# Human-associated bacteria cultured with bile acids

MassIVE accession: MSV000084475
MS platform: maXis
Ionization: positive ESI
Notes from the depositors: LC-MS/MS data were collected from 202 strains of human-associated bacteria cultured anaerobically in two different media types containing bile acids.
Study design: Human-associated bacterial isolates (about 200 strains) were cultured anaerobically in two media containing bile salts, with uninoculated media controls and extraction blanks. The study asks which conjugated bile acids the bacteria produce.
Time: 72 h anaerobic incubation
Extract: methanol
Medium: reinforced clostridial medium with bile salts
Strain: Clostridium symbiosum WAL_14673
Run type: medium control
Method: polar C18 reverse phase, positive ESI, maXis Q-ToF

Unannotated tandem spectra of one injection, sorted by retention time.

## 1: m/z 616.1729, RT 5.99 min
strong (>30%): 616.1757
medium (5-30%): 231.2136 235.1575 261.1847 339.2722 353.0260 415.2741 437.2604 468.2613 485.1385 498.1580 503.2339 515.1813 549.1624 555.1718 557.1313 557.1758 558.1682 565.1765 573.1582 577.1690 614.1765

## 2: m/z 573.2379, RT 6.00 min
strong (>30%): 437.2643 438.2708
medium (5-30%): 90.9768 217.0205 237.1177 302.8715 303.1942 315.1098 329.1980 413.2315 415.1800 415.2758 434.2428 437.6570 447.2466 453.2621 469.1686 505.2506 506.2639 519.2072 545.1641 546.1874

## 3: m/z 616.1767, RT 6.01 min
strong (>30%): 557.1615 558.1605 616.1755
medium (5-30%): 123.9975 149.9551 279.1983 430.2699 437.2635 438.2750 455.9711 498.1298 540.0011 558.0152 558.0902 568.2446 614.1793
weak (<5%): 328.0953 416.2875 430.2013 468.6516 485.1486 499.1444

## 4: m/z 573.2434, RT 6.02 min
strong (>30%): 437.2633 438.2657 505.2453
medium (5-30%): 219.1165 228.1785 232.9086 319.2098 437.9141 449.2592 477.2500 479.2678 507.2496 529.1558 547.2410
weak (<5%): 179.1003 185.1123 350.9171 402.7379 415.2863 438.2064 455.2778 549.1633

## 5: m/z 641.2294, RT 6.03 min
strong (>30%): 437.2691 438.2721 573.2420
medium (5-30%): 128.9515 180.9218 216.9249 262.9229 300.8957 336.9253 340.0186 355.2381 415.2830 437.1743 505.2544 523.2556 527.2222 547.1865 551.2034 568.2318 574.2447 593.0236 600.9753

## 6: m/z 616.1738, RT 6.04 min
strong (>30%): 557.1626 558.1641 616.1777
medium (5-30%): 110.0695 128.9551 238.9243 396.9247 415.9633 437.2689 479.2474 481.1988 499.1469 513.1940 529.1675 540.0064 555.1432 559.1740 572.1514 573.1508 591.0347 591.2025 614.1873

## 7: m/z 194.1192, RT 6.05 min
strong (>30%): 107.0488 135.0442
medium (5-30%): 77.0377 79.0556 95.0468 105.0394 108.0528 118.0778 136.0444 148.1086 154.9374 181.0996

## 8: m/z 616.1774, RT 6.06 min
strong (>30%): 557.1632 616.1773
medium (5-30%): 200.9565 278.9005 392.8830 412.0097 437.2597 472.9781 499.1694 500.1475 500.2338 558.1637 559.1579 572.1720 614.1737
weak (<5%): 90.9765 97.1034 135.0079 287.9355 477.2471 513.4692 548.2388

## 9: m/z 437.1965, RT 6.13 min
strong (>30%): 437.1901
medium (5-30%): 80.9491 91.0536 98.9520 111.0814 119.0880 132.9858 137.0222 145.0072 158.0170 158.9738 167.0433 192.9854 219.1420 224.9406 237.0249 239.0340 302.9223 303.1155 310.2171 369.0752 435.3086

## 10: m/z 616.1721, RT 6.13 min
strong (>30%): 557.1594 558.1650 616.1741
medium (5-30%): 128.9529 158.9643 200.9523 498.1448 614.1913
weak (<5%): 140.0705 147.1167 163.0407 167.9616 283.1655 345.9804 368.8885 443.9077 540.0080 545.1633 557.0905 558.0175 559.1577 575.2120

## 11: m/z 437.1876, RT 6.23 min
strong (>30%): 132.0874 166.9393 174.9764 176.9663 178.9822 210.1862 233.0311 298.0150 303.1206 304.1379 340.3293 357.2759 362.1470 377.2306 419.0283 419.3665

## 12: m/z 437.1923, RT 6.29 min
strong (>30%): 166.9992 186.9166 265.1466 283.2656
medium (5-30%): 91.0527 123.0001 123.9719 128.9527 158.9811 184.8896 195.0647 251.0975 261.1447 311.1284 340.3197 385.3307

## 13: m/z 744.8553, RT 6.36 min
strong (>30%): 200.9520 336.9253
medium (5-30%): 101.0656 115.0733 128.9538 146.9808 162.9463 184.0707 226.9496 278.9110 305.2350 322.2454 330.8512 343.1359 352.9348 358.8410 378.9212 404.9137 404.9485 408.3169 437.1974 741.2611

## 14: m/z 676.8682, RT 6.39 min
strong (>30%): 200.9520 336.9257
medium (5-30%): 158.9671 193.9351 201.9588 213.1520 226.9509 235.1710 235.2551 265.2520 272.9766 301.0591 321.3113 337.2340 376.8510 448.9147 470.9858 550.1325 577.0807 616.1804 626.1647 656.1653

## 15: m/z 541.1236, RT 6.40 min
strong (>30%): 200.9520 541.1181
medium (5-30%): 90.9768 121.0600 203.0731 225.0448 274.2726 290.9475 294.8712 336.9238 360.0322 410.1013 485.2501 534.3765 538.3378 539.0250
weak (<5%): 182.0814 201.1012 285.0532 301.0504 326.9652

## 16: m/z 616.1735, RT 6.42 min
strong (>30%): 557.1664 616.1787
medium (5-30%): 498.1439 555.1555 556.1672 558.1649 614.1830
weak (<5%): 123.1209 130.1614 200.9541 216.9432 233.0167 278.9150 346.8340 415.9637 505.0346 540.0172 543.1450 546.9980 550.2781 557.0941 600.9702

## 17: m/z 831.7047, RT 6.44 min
strong (>30%): 184.0739
medium (5-30%): 200.9503 216.9422 226.9528 352.9190 420.8938 429.1569
weak (<5%): 90.9774 104.1053 158.9709 240.2348 244.8474 286.9904 300.9546 362.9282 378.9171 421.2251 438.7682 446.9002 471.2010 574.8417 778.6133

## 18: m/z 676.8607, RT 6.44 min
strong (>30%): 200.9533 336.9241
medium (5-30%): 135.1228 153.1647 157.1401 158.9629 226.9495 227.9558 337.1147 352.9198 419.1879 437.1789 451.1350 458.8866 475.3833 491.8079 507.1828 521.1436 524.4341 596.1706 616.1716 617.1808

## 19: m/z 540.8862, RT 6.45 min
strong (>30%): 200.9524
medium (5-30%): 84.0462 85.0428 90.9824 151.0447 197.1527 201.9605 278.1841 284.2989 295.0895 311.2679 320.8560 334.9162 344.9738 358.0684 376.8829 388.8415 403.1841 417.0448 457.0072 538.2750 539.2869

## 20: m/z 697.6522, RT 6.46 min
strong (>30%): 360.3232 361.3270
medium (5-30%): 82.9440 90.9760 128.9551 158.9650 218.9221 226.9531 265.1392 330.9118 343.1142 352.9182 355.1553 358.1675 359.0146 362.9330 365.1393 365.2530 366.2229 382.8876 536.8591 552.8633

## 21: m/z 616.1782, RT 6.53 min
strong (>30%): 557.1647 616.1747
medium (5-30%): 555.1677 558.1723 614.1754
weak (<5%): 128.9544 181.0475 227.9793 278.1877 279.1556 352.9110 374.9619 398.1839 414.0641 460.3462 499.1465 544.1689 559.1638 575.0971 613.3339 613.4208 614.2273

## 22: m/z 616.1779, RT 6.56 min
strong (>30%): 557.1639 616.1757
medium (5-30%): 555.1641 558.1672 559.1686 614.1844
weak (<5%): 95.0871 113.9496 252.8683 343.2180 348.7944 352.0345 434.3918 499.1622 500.1540 528.1580 540.0113 543.1423 556.1633 557.5471 558.0150 614.1385

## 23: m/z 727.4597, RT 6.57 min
strong (>30%): 727.4640
medium (5-30%): 128.9529 184.8905 200.9522 201.1104 226.9493 242.9398 252.8771 320.8626 321.0728 321.8676 346.8112 388.8435 415.1862 437.2196 445.2539 541.2995 545.1893 546.8246 678.1427 683.1334 696.5092

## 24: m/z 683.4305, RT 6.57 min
strong (>30%): 683.4330
medium (5-30%): 184.8834 216.9263 226.9507 299.0105 310.9313 327.1734 343.1829 343.2232 347.1571 355.2301 370.8986 475.8376 521.1398 523.1499 539.1481 571.2167 594.2013 613.3315 644.9892 656.1707 657.1675

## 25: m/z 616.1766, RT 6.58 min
strong (>30%): 557.1647 616.1776
medium (5-30%): 498.1493 555.1647 558.1677 559.1632
weak (<5%): 158.9632 313.9536 324.9281 393.9795 526.1803 528.1444 540.0093 543.1442 544.1661 556.1640 556.2559 558.0510 563.8135 585.6530 601.1417 614.1853

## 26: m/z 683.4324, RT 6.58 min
strong (>30%): 128.9538 175.0346 200.9533 226.9590 242.8589 284.8130 308.2144 369.2351 411.1798 411.2807 449.2459 483.0268 521.1465 591.1489 592.1567 592.8060 593.1605 600.1857 612.1885 638.1572 656.1765 657.1892

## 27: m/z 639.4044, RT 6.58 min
strong (>30%): 639.4052
medium (5-30%): 90.9759 124.0494 141.1307 163.9111 172.1212 198.0143 226.9447 238.9350 245.9155 264.2691 301.1360 302.1050 305.1382 313.0299 360.3328 432.3268 437.2706 438.2056 569.4510 636.4528 637.4498

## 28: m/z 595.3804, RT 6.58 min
strong (>30%): 595.3812
medium (5-30%): 184.8908 216.9397 259.0516 311.2880 312.3220 320.0583 322.8906 339.3278 358.0206 403.9373 455.4529 522.3149
weak (<5%): 186.8951 252.8800 261.0669 264.9876 266.0164 475.3125 559.3677 592.3939 593.4176

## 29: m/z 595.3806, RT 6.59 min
strong (>30%): 595.3841
medium (5-30%): 90.9768 121.0298 128.9557 158.9719 184.8896 186.8869 200.9552 213.0521 252.8757 253.8756 254.8738 265.8992 270.8841 320.8580 338.3340 355.1360 427.1879 505.3815 509.2654 580.3566 593.8046

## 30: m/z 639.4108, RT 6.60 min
strong (>30%): 639.4086
medium (5-30%): 123.1187 125.0569 150.9312 199.0536 200.9531 251.1278 260.1218 264.9247 280.9537 283.2880 298.9698 301.1461 304.1621 315.1894 362.9449 378.9189 390.8340 390.8650 437.2503 529.0330 570.4833

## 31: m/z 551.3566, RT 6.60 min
strong (>30%): 551.3555
medium (5-30%): 139.0729 147.1203 200.9503 267.0855 322.9773 345.2326 380.2026 393.2394 429.1575 465.2686 495.1606
weak (<5%): 211.2065

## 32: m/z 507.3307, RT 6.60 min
strong (>30%): 507.3288
medium (5-30%): 95.0837 120.0820 129.0550 147.0779 156.0672 170.0549 193.0851 242.2439 283.2730 325.1051 346.7865 358.1611 370.9637 379.2461 411.0953 421.1793 421.2247 437.1924 491.2816 504.3666 504.8177

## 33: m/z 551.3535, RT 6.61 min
strong (>30%): 551.3546
medium (5-30%): 104.9932 155.0665 184.8953 200.9543 222.9518 223.0163 223.1600 231.1026 237.1022 250.1668 251.1820 271.1511 282.8846 324.8448 336.9448 344.2336 345.1942 345.2343 412.3173 530.4695 548.5081

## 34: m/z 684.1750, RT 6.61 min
strong (>30%): 218.9168 297.9230 336.9306 337.2775 425.2351 481.2130 483.0164 498.8277 526.7178 593.2114 594.1671 595.1706 598.8723 613.3364 614.2537 626.1591 638.1511 643.0661 646.1490 656.1725 657.1741 659.1821

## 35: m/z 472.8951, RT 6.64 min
strong (>30%): 200.9541
medium (5-30%): 90.9798 158.9617 177.1153 182.8921 196.9227 198.9572 203.0725 203.1086 267.1382 270.9619 288.2576 309.1700 311.1230 345.2473 415.2730 471.1960 471.2927 471.3772

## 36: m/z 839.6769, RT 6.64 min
strong (>30%): 90.9776 184.0725 226.9512 362.9270
medium (5-30%): 86.0975 158.9645 174.9496 187.0946 233.9212 363.8510 363.9309 378.2521 420.8854 430.9144 446.9060 652.5676 654.6052 657.5948 778.5863 779.6261 780.5878 781.5687

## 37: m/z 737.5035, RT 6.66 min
strong (>30%): 184.0739 737.5004
medium (5-30%): 90.9785 124.0873 158.9628 221.1406 226.9504 252.8727 264.9261 266.2449 297.2448 327.8084 343.0893 391.2821 409.7301 437.1978 484.8607 497.0596 536.8756 541.4356 656.0132 691.0926

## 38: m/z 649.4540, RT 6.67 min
strong (>30%): 649.4514
medium (5-30%): 90.9805 158.9750 165.0524 174.9613 198.9603 200.9527 242.9402 248.1413 252.8736 277.0154 307.0374 310.9297 312.9727 323.1097 347.0298 374.9193 377.2492 378.9206 457.2897 486.1234 647.4813

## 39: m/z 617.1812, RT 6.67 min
strong (>30%): 557.1620 617.1812
medium (5-30%): 226.9585 353.9574 455.9890 475.9970 477.9959 498.1449 499.1454 540.0027 555.1716 556.1835 558.0137 558.1692 559.1662 614.1848 615.1840
weak (<5%): 184.8915 333.9637 544.1475 601.1594 602.1599

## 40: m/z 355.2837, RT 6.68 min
strong (>30%): 77.0064 355.2803
medium (5-30%): 85.0137 90.9776 91.0202 93.0157 93.0709 95.0885 99.0270 101.0433 117.0380 127.0407 135.0813 164.1566 203.1793 215.1841 242.1963 247.1699 261.1656 297.2834 312.3003 313.2079

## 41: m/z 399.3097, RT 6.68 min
strong (>30%): 399.3078
medium (5-30%): 164.9013 183.1352 185.8858 193.0398 193.1626 213.1628 333.1993 379.1808 397.3099

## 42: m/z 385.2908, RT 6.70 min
strong (>30%): 385.2931
medium (5-30%): 123.1152 184.8876 301.1596
weak (<5%): 101.0387 343.1750 383.2849

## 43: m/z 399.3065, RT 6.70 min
strong (>30%): 399.3079
medium (5-30%): 184.0721
weak (<5%): 81.0588 83.0859 97.0987 139.0037 184.8907 331.2226 339.3104 357.1424 358.1456 397.4000

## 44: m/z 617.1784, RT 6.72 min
strong (>30%): 557.1642 617.1788
medium (5-30%): 393.9706 415.9765 477.9926 498.1556 540.0060 555.1769 558.0211 558.1718 614.1851
weak (<5%): 81.0749 264.9253 288.1587 297.2372 329.9629 331.9496 343.2154 346.7876 533.3525 542.8873 556.1667

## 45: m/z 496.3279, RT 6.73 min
strong (>30%): 90.9770 158.9638 226.9508
medium (5-30%): 83.0638 92.9812 109.1010 137.1278 156.9505 230.2456 284.2711 294.8718 333.2457 348.8827 362.8394 373.2700 430.9095 435.2265 453.2722 458.7388 493.2966 494.3697 496.3283

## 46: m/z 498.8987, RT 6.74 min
strong (>30%): 83.0618 90.9769 158.9644 226.9502 496.3288
medium (5-30%): 159.9698 179.1010 184.8882 226.8736 238.9263 301.1264 360.3236 368.8302 368.9961 406.2232 412.2521 413.2819 437.2284 496.3890 496.8268
weak (<5%): 167.1376 252.8777

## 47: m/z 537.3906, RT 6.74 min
strong (>30%): 200.9522
medium (5-30%): 124.0875 128.9579 167.0527 180.9043 201.9570 256.2631 257.2675 264.8670 265.2707 279.0833 283.2585 284.2981 285.0101 299.0649 300.3338 309.2802 331.2209 404.9102 495.2763 506.1901 520.4073

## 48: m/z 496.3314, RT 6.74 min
strong (>30%): 90.9787 158.9653 226.9524 496.3327
medium (5-30%): 83.0606 123.1187 227.9600 235.1663 252.8740 260.0883 297.1948 327.8187 338.2832 355.1542 429.2940 432.9816 453.2598 460.7795 464.2337 493.3252 494.3832 494.5075

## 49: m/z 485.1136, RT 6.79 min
strong (>30%): 485.1147
medium (5-30%): 102.0930 137.1357 151.0909 165.1651 216.9194 226.2501 237.1111 246.2467 256.2711 258.2718 283.2617 284.8207 311.2921 345.2404 347.7965 399.2115 403.4200 440.2213 441.2936 482.5027 482.8440

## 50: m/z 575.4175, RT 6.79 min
strong (>30%): 575.4119
medium (5-30%): 123.0424 128.9579 171.9807 177.0132 200.9517 226.9629 236.1631 239.1349 264.9285 273.1805 277.1432 347.2529 403.2075 411.1034 437.1926
weak (<5%): 184.8870 201.9453 297.2391 300.2945 472.1310 573.4073

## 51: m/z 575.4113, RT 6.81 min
strong (>30%): 575.4146
medium (5-30%): 90.9774 105.0396 158.9681 174.9527 200.9535 280.2049 300.1189 363.7641 389.2691 432.3670
weak (<5%): 137.0571 210.1848 242.8493 254.8762 267.2694 268.2703 371.1580 437.2774 469.0285 485.3037 557.2384

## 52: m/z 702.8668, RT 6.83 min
strong (>30%): 226.9512 362.9229
medium (5-30%): 90.9755 118.0500 158.9646 184.0715 294.8648 294.9413 362.8507 430.9095 615.1234 616.1436 682.4894
weak (<5%): 153.0516 216.9475 275.1419 346.7878 356.9156 377.2410 447.4219 615.4058 678.1439

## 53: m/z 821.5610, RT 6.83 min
strong (>30%): 184.0745
medium (5-30%): 146.9875 174.9455 184.8884 185.0735 200.9543 226.9496 336.9236 342.8852 378.9135 378.9328 439.8578 642.5903 643.5760 818.6680
weak (<5%): 123.0385 299.0721 305.9778 310.9240 400.1471 537.2930 817.6823

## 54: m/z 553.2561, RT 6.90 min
strong (>30%): 553.2557
medium (5-30%): 419.1840 550.6248 551.6360
weak (<5%): 80.9478 128.9542 133.0883 140.1127 215.0084 263.1593 279.0575 285.1079 295.1831 311.2986 316.1917 370.1988 405.7197 420.1880 437.2555 474.4836 528.2133 551.3613

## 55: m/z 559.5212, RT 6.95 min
strong (>30%): 559.5168
medium (5-30%): 90.9763 123.0495 130.9562 158.9640 165.0889 184.8876 216.9242 217.9276 286.1027 352.8975 357.1432 425.1389 426.1592 427.2957 464.7283 517.3625
weak (<5%): 107.0500 203.1414 219.1063 288.9203 395.3116

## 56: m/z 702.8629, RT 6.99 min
strong (>30%): 226.9529
medium (5-30%): 90.9777 158.9646
weak (<5%): 83.0612 200.9667 209.0838 230.7443 294.9409 319.2183 320.8745 362.8539 362.9315 363.9310 430.8416 430.9077 513.2361 586.1562 660.1285 676.1557 678.1274 679.0603 679.1547

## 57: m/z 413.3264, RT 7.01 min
strong (>30%): 413.3256
medium (5-30%): 80.9476 91.0564 119.0077 119.0829 172.9301 219.0249 305.1292 351.1430 354.3394 373.6813
weak (<5%): 337.8295 411.3088

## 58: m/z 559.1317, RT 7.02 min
strong (>30%): 226.9500 311.2921 559.1274
medium (5-30%): 82.9448 90.9767 95.0883 158.9626 204.9919 216.9221 216.9489 218.9304 227.8729 250.8856 283.2654 286.9759 310.8368 312.2861 313.2981 357.1721 359.1484 468.9814 497.3771

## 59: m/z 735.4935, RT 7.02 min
strong (>30%): 83.0607 158.9634 184.0750 200.9517 226.9542
medium (5-30%): 84.0605 216.9254 256.2671 327.0232 350.3140 394.9031 436.2977 446.9112 488.9033 601.2521 604.1079 656.1610 673.5112 678.3539 691.4990 706.4582 735.4843

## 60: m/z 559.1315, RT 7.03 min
strong (>30%): 559.1307
medium (5-30%): 216.9207 283.2630 284.2705 311.2935
weak (<5%): 80.9476 90.9760 158.9630 174.9547 216.9459 225.0553 226.9580 285.0120 301.0559 301.2100 312.2902 321.2505 355.0582 357.0699 357.1501 387.1375 499.3803
